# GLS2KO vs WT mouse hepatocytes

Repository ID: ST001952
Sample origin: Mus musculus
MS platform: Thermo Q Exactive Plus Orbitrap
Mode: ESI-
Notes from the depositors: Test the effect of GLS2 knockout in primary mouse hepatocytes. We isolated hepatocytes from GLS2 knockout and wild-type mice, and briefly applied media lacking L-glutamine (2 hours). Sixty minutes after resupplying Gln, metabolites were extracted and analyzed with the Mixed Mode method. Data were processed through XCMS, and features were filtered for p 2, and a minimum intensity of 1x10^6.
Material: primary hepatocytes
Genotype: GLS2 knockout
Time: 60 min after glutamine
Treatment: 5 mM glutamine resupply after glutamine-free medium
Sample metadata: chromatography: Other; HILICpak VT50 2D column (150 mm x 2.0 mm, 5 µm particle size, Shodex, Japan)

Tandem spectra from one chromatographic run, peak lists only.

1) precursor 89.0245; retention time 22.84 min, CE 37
mz_values: [52.8016,59.0133,67.4799,72.1333,72.1368,86.4956,89.0244]
intensity_values: [74,59,60,129,68,65,1000]

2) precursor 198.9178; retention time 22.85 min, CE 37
mz_values: [78.9591,98.9491,198.9183]
intensity_values: [1000,30,41]

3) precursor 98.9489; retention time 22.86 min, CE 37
mz_values: [80.9634,82.9543,98.9492]
intensity_values: [7,41,1000]

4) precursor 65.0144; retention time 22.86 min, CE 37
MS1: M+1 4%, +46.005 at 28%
mz_values: [64.0066,65.0145]
intensity_values: [72,1000]

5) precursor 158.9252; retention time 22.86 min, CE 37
mz_values: [73.0413,78.9590,158.9254]
intensity_values: [32,761,1000]

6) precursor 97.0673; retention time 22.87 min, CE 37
mz_values: [78.9590]
intensity_values: [1000]

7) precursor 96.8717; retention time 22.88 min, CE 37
mz_values: [78.9591]
intensity_values: [1000]

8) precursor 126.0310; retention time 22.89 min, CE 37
mz_values: [50.3932,58.6480,72.3610,78.2274,79.0128,114.8240,126.0310]
intensity_values: [228,233,402,207,249,251,1000]

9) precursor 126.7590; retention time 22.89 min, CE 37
mz_values: [126.9051,127.0490]
intensity_values: [1000,7]

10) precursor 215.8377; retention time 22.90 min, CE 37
mz_values: [55.2346,58.7931,60.1565,71.1086,83.6638,101.1714,126.9052,215.8380]
intensity_values: [16,17,20,121,18,19,494,1000]

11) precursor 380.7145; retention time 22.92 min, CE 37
mz_values: [126.9050,380.7147]
intensity_values: [1000,87]

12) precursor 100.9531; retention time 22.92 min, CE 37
mz_values: [84.9514]
intensity_values: [1000]

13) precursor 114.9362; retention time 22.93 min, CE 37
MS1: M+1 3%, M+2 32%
mz_values: [50.1561,57.4837,59.5375,71.4974,73.0182,104.4759,114.9364]
intensity_values: [33,35,36,34,47,34,1000]

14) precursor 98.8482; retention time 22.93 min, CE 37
mz_values: [80.9633,82.9542]
intensity_values: [178,1000]

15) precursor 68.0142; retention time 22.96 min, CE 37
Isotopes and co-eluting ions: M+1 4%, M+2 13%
mz_values: [50.0033,55.6168,68.0141]
intensity_values: [857,26,1000]

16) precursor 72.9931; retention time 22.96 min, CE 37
mz_values: [72.9930]
intensity_values: [1000]

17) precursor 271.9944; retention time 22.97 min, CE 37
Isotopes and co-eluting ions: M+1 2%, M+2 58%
mz_values: [98.9491,102.0560,143.0461,174.0769]
intensity_values: [1000,281,25,270]

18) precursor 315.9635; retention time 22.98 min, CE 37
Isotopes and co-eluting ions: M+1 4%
mz_values: [64.5724,68.4032,96.5815,98.9492,100.9461,117.8274,235.5549]
intensity_values: [41,36,37,402,1000,40,37]

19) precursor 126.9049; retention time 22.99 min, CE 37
mz_values: [126.9050]
intensity_values: [1000]

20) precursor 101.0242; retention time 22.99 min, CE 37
mz_values: [84.9512]
intensity_values: [1000]

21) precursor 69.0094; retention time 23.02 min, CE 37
mz_values: [50.9611,54.7743,62.0513,66.6202,69.0095]
intensity_values: [32,27,29,30,1000]

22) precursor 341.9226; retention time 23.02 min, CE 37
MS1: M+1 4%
mz_values: [78.9592,96.9698,126.9052,171.0068,174.1429,219.9958,265.3122,287.2242]
intensity_values: [513,22,1000,876,22,24,24,22]

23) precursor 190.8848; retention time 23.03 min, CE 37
mz_values: [71.1028,98.0652,174.8898,190.8848]
intensity_values: [73,16,377,1000]

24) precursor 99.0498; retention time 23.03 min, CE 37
mz_values: [80.9632,82.9541]
intensity_values: [145,1000]

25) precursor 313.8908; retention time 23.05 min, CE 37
mz_values: [55.4217,70.4559,70.4603,76.9065,91.4564,98.9491,102.8236,126.9052,228.4507]
intensity_values: [14,90,77,13,16,1000,14,421,15]

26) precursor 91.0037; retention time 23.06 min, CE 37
mz_values: [50.0033,52.5832,58.5359,59.5166,62.4152,72.7157,73.9420]
intensity_values: [837,798,703,678,735,1000,753]

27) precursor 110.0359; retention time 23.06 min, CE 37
mz_values: [58.0298,72.7358,93.5161,97.8121]
intensity_values: [986,1000,671,690]

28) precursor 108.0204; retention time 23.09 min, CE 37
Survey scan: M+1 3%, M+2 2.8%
mz_values: [53.0412,72.3370,90.0097,102.3242,108.0205]
intensity_values: [97,161,1000,105,118]

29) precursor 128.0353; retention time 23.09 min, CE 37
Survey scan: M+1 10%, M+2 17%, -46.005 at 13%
mz_values: [50.4856,52.5635,61.0920,66.1629,69.6630,71.2302,72.3554,78.8328,113.4613,121.5688,128.0353]
intensity_values: [75,76,106,83,81,73,96,77,99,76,1000]

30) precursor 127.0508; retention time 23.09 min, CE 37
mz_values: [126.9051,127.0485]
intensity_values: [1000,7]

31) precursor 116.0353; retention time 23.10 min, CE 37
mz_values: [59.6872,61.6185,61.7471,89.0145,104.7975]
intensity_values: [154,159,136,1000,168]

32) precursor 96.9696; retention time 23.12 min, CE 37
mz_values: [78.9591,96.9696]
intensity_values: [1000,130]

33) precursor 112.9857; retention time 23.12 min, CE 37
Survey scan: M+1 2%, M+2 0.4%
mz_values: [56.9746,68.9957,83.9906,106.0992]
intensity_values: [59,1000,55,56]

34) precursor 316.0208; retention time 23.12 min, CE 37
mz_values: [80.0526,98.9491,100.9460,126.9045,173.8033,297.8396]
intensity_values: [45,1000,794,49,43,53]

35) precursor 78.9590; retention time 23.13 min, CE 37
mz_values: [78.9591]
intensity_values: [1000]

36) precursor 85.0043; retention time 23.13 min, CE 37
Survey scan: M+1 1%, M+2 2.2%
mz_values: [57.9933,72.6432,85.0044]
intensity_values: [79,12,1000]

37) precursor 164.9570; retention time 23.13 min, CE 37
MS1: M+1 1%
mz_values: [78.9591,96.9696,121.0296]
intensity_values: [419,1000,139]

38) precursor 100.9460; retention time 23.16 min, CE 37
mz_values: [84.9513,100.9462]
intensity_values: [38,1000]

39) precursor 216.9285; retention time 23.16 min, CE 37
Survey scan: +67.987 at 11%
mz_values: [78.9591,96.9696,198.9180]
intensity_values: [595,1000,131]

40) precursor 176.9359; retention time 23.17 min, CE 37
mz_values: [78.9591,158.9255,176.9361]
intensity_values: [1000,250,246]

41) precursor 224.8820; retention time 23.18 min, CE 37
mz_values: [71.2361,126.9052,224.8827]
intensity_values: [21,1000,11]

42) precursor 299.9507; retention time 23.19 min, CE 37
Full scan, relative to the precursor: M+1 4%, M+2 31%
mz_values: [98.9491,126.9050]
intensity_values: [1000,50]

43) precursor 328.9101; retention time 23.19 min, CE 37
mz_values: [50.4499,65.3915,80.5467,126.9051,132.6045,139.7685,183.9069]
intensity_values: [21,17,21,1000,20,20,21]

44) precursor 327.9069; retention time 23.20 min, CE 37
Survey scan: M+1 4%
mz_values: [126.9051,254.8175]
intensity_values: [1000,15]

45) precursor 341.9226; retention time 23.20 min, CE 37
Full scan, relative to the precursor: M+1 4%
mz_values: [70.8575,126.9051]
intensity_values: [28,1000]

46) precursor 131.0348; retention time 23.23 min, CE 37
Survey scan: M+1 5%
mz_values: [54.1319,56.0438,61.5904,63.5818,64.5551,72.2999,86.8582,87.0452,94.5096,131.0358]
intensity_values: [39,39,35,49,35,48,42,1000,38,499]

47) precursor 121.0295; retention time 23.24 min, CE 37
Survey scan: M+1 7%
mz_values: [121.0294,121.0512]
intensity_values: [1000,279]

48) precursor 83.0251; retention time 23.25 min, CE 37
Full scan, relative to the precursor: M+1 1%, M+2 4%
mz_values: [59.8740,65.5820,71.6031,83.0251]
intensity_values: [24,25,99,1000]

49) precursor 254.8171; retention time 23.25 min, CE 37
mz_values: [78.9590,126.9051,186.9394,254.8174]
intensity_values: [24,1000,25,112]

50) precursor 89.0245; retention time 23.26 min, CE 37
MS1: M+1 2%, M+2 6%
mz_values: [50.5482,57.7119,59.2187,70.9901,72.0874,80.4099,89.0246]
intensity_values: [59,50,55,416,52,63,1000]

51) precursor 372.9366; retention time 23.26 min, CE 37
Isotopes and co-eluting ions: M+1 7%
mz_values: [126.9051,188.0364,228.7461,325.2405]
intensity_values: [1000,26,24,33]

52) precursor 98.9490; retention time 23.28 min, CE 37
mz_values: [71.0537,82.9541,98.9490]
intensity_values: [6,40,1000]

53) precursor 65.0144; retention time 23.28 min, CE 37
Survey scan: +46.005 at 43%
mz_values: [64.0067,65.0145]
intensity_values: [55,1000]

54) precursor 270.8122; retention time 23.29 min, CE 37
mz_values: [126.9051,186.9394,246.2486]
intensity_values: [1000,11,11]

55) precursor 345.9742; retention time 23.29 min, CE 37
mz_values: [57.1834,58.6803,62.8123,63.7741,74.9575,100.9460,103.5557,108.3159,126.9049,145.3715,201.2999]
intensity_values: [52,44,49,58,50,1000,48,52,53,47,43]

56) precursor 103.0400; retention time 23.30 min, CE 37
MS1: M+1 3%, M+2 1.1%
mz_values: [54.9935,59.0137,103.0402]
intensity_values: [33,1000,68]

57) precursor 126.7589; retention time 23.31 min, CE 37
mz_values: [126.9049]
intensity_values: [1000]

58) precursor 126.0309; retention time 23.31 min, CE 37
mz_values: [55.0302,55.3857,82.4380,126.0308]
intensity_values: [413,263,292,1000]

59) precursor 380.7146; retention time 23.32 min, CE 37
mz_values: [126.9051,380.7148]
intensity_values: [1000,114]

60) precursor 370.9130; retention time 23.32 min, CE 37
mz_values: [58.4046,72.3494,93.0363,108.9993,126.9051,291.3800]
intensity_values: [24,37,20,18,1000,23]

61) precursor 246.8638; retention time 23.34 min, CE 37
mz_values: [71.0526,126.9051,151.5729,246.8644]
intensity_values: [53,1000,10,24]

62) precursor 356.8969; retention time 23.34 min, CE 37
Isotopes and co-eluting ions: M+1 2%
mz_values: [57.5542,75.8662,126.9049,128.5018,264.0923,272.9374]
intensity_values: [24,22,1000,25,28,26]

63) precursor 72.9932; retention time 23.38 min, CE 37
mz_values: [61.5113,72.9931]
intensity_values: [372,1000]

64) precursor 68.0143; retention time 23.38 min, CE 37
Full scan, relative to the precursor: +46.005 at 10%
mz_values: [50.0033,56.4872,56.8097,57.7343,68.0142]
intensity_values: [837,22,22,21,1000]

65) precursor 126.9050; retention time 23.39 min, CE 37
mz_values: [126.9050]
intensity_values: [1000]

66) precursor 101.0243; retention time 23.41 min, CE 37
mz_values: [84.9513]
intensity_values: [1000]

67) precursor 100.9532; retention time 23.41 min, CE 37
mz_values: [84.9513]
intensity_values: [1000]

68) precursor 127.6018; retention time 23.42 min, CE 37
mz_values: [72.3721,94.8933,105.7962]
intensity_values: [1000,498,577]

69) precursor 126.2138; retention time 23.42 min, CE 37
mz_values: [60.2281,66.1478,81.0784,86.2095,88.6066,126.2177]
intensity_values: [410,390,439,449,440,1000]

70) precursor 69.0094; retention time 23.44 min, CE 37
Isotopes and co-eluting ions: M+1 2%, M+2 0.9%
mz_values: [61.7967,69.0095]
intensity_values: [30,1000]

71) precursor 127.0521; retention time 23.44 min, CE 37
mz_values: [126.9051,127.0495]
intensity_values: [1000,6]

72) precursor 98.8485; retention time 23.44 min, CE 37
mz_values: [82.9542]
intensity_values: [1000]

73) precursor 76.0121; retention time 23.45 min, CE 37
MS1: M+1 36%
mz_values: [63.0010,64.5205,76.0122]
intensity_values: [79,83,1000]

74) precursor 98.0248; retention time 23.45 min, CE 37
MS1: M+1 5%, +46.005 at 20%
mz_values: [59.1451,64.4490,77.9751,79.9632,89.1748,98.0246]
intensity_values: [576,566,967,1000,523,900]
